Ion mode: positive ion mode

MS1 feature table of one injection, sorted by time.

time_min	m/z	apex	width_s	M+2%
18.25	110.023	3.1e1	4	-
18.26	412.770	1.0e1	5	-
18.27	183.978	7.1e0	4	-
18.27	100.503	1.1e1	4	-
18.28	149.955	2.1e1	6	-
18.28	417.772	4.1e0	5	-
18.30	107.956	1.3e1	8	-
18.31	159.972	4.4e1	4	-
18.31	145.942	3.9e1	7	-
18.31	256.912	1.2e1	7	-
18.32	111.022	2.6e1	3	-
18.32	144.993	1.2e1	6	-
18.33	339.861	9.1e0	6	-
18.34	100.507	7.1e0	6	-
18.35	118.944	2.9e1	6	-
18.36	126.966	1.3e1	5	-
18.37	159.975	4.4e1	5	-
18.37	217.855	6.1e0	3	-
18.38	182.980	3.4e1	4	-
18.38	145.927	2.2e1	4	-
18.38	431.782	5.1e0	3	-
18.38	133.931	4.1e0	5	-
18.40	107.951	9.1e0	4	-
18.41	117.937	2.1e1	3	-
18.41	146.943	1.2e1	3	-
18.43	126.974	8.7e0	4	-
18.43	105.958	8.1e0	4	-
18.43	191.946	4.7e0	3	-
18.43	516.653	4.1e0	6	-
18.44	135.944	1.7e1	8	-
18.44	114.073	8.4e0	5	-
18.44	160.967	4.1e0	5	-
18.45	144.976	9.7e0	4	-
18.45	131.932	9.6e0	4	-
18.45	101.966	8.3e0	6	-
18.45	171.997	7.1e0	6	-
18.45	103.962	6.1e0	5	-
18.46	159.971	3.3e1	4	-
18.46	142.964	2.9e1	7	-
18.46	105.966	6.1e0	5	-
18.46	115.118	3.0e0	4	-
18.46	461.719	2.0e0	5	-
18.47	210.938	6.9e0	5	-
18.48	530.749	4.1e0	5	-
18.48	436.761	3.0e0	4	-
18.49	258.891	4.6e1	4	-
18.49	114.968	2.5e1	7	-
18.49	280.865	5.2e0	4	-
18.49	130.007	3.3e0	5	-
18.49	109.963	4.1e0	3	-
18.50	263.870	1.9e1	4	-
18.51	311.855	6.1e0	4	-
18.51	122.959	3.0e0	3	-
18.52	130.971	6.4e1	18	-
18.52	154.963	8.6e0	5	-
18.52	126.978	5.1e0	3	-
18.53	162.950	3.0e0	3	-
18.53	702.611	2.0e0	4	-
18.54	275.895	1.9e1	6	-
18.54	310.846	1.0e1	3	-
18.54	131.927	3.0e0	4	-
18.54	283.909	3.0e0	4	-
18.54	186.960	3.1e1	6	-
18.54	107.950	1.0e1	5	-
18.54	101.042	5.1e0	4	-
18.55	131.977	9.7e0	5	-
18.56	111.036	9.1e0	3	-
18.57	163.093	5.1e0	3	-
18.57	114.080	4.1e0	4	-
18.59	101.970	4.1e0	5	-
18.60	118.949	4.4e1	15	-
18.60	114.975	1.8e1	5	-
18.61	142.965	2.3e1	6	-
18.61	131.936	1.2e1	3	-
18.61	140.995	9.1e0	5	-
18.62	139.968	2.2e1	5	-
18.65	111.979	1.3e1	5	-
18.65	103.954	4.1e0	9	-
18.66	102.088	4.1e0	3	-
18.66	155.982	3.0e0	3	-
18.67	140.962	1.1e1	7	-
18.67	136.957	4.1e0	4	-
18.68	275.891	1.1e1	3	-
18.69	157.041	4.1e0	4	-
18.70	193.931	2.5e1	5	-
18.71	145.934	3.3e1	8	-
18.74	117.936	3.3e1	6	-
18.74	147.077	3.0e0	8	-
18.76	184.981	8.1e0	4	-
18.76	101.045	4.1e0	3	-
18.76	299.911	2.0e0	5	-
18.76	118.947	4.9e1	9	-
18.77	102.092	1.2e1	4	-
18.77	149.047	9.1e0	5	-
18.77	111.033	5.4e0	5	-
18.78	159.973	1.8e1	4	-
18.78	452.744	2.0e0	4	-
18.80	137.981	4.1e0	4	-
18.81	126.951	5.1e0	5	-
18.81	415.779	3.0e0	5	-
18.82	186.977	2.0e1	5	-
18.82	182.976	1.9e1	3	-
18.82	135.947	3.4e1	12	-
18.82	140.971	9.1e0	5	-
18.82	149.053	6.8e0	5	-
18.83	235.865	7.6e0	5	-
18.83	149.957	7.5e0	4	-
18.84	158.965	6.3e1	7	-
18.85	107.955	1.9e1	8	-
18.85	336.848	2.0e0	7	-
18.87	118.945	4.8e1	8	-
18.88	107.073	2.0e0	4	-
18.89	114.968	1.4e1	5	-
18.92	143.968	2.7e1	7	-
18.93	142.966	1.6e1	4	-
18.93	157.038	4.1e0	4	-
18.93	257.879	3.0e0	3	-
18.93	112.957	3.0e0	5	-
18.94	193.924	1.3e1	5	-
18.95	267.880	3.0e0	5	-
18.96	130.970	4.0e1	7	-
18.96	338.849	1.1e1	5	-
18.96	126.955	5.1e0	3	-
18.96	291.862	3.0e0	3	-
18.97	304.890	4.1e0	3	-
18.98	129.955	5.1e0	7	-
18.98	128.025	2.0e0	5	-
18.98	140.995	6.1e0	4	-
18.99	117.938	3.6e1	10	-
18.99	102.086	7.1e0	6	-
18.99	513.818	3.0e0	4	-
19.01	114.974	1.1e1	5	-
19.02	146.940	1.9e1	4	-
19.02	235.873	9.1e0	3	-
19.03	155.976	4.1e0	3	-
19.03	112.977	3.1e0	4	-
19.03	186.963	2.1e1	5	-
19.03	149.046	1.2e1	5	-
19.03	170.915	2.0e0	4	-
19.03	420.803	2.0e0	5	-
19.03	165.056	2.0e0	4	-
19.04	118.949	5.2e1	19	-
19.04	107.953	2.2e1	7	-
19.04	137.963	7.1e0	4	-
19.04	470.797	4.1e0	2	-
19.06	142.964	1.3e1	4	-
19.07	158.964	5.6e1	4	-
19.07	128.957	3.6e1	4	-
19.09	112.955	4.8e0	5	-
19.10	258.888	2.0e1	5	-
19.10	101.972	7.2e0	6	-
19.11	111.969	7.2e0	3	-
19.12	115.950	5.0e0	4	-
19.12	116.951	3.1e0	4	-
19.14	135.951	3.5e1	4	-
19.14	133.964	3.9e0	5	-
19.16	139.023	1.1e1	4	-
19.16	115.966	7.1e0	4	-
19.16	111.019	5.1e0	5	-
19.16	119.050	3.0e0	5	-
19.18	149.055	9.1e0	5	-
19.18	512.854	7.1e0	4	-
19.21	129.051	4.1e0	3	-
19.22	146.939	2.4e1	6	-
19.23	153.953	7.9e0	3	-
19.23	102.093	6.1e0	3	-
19.23	131.967	3.0e0	4	-
19.25	135.952	3.6e1	3	-
19.25	118.943	4.3e1	5	-
19.25	119.055	6.1e0	4	-
19.25	480.745	2.0e0	3	-
19.26	158.966	6.3e1	20	-
19.28	117.938	4.5e1	12	-
19.28	155.020	3.0e0	3	-
19.28	161.012	2.0e0	3	-
19.29	128.953	3.9e1	5	-
19.29	105.968	6.2e0	5	-
19.29	480.745	2.0e0	3	-
19.31	453.787	6.1e0	3	-
19.33	118.946	4.2e1	4	-
19.33	107.957	2.2e1	3	-
19.33	111.030	1.1e1	8	-
19.33	213.925	5.1e0	6	-
19.34	275.886	8.1e0	4	-
19.34	155.982	2.0e0	4	-
19.36	157.037	5.1e0	4	-
19.38	118.948	3.9e1	7	-
19.40	128.949	3.2e1	5	-
19.40	128.035	5.1e0	5	-
19.42	126.940	7.1e0	3	-
19.42	263.861	1.0e1	5	-
19.43	142.954	7.1e0	3	-
19.43	156.972	4.1e0	4	-
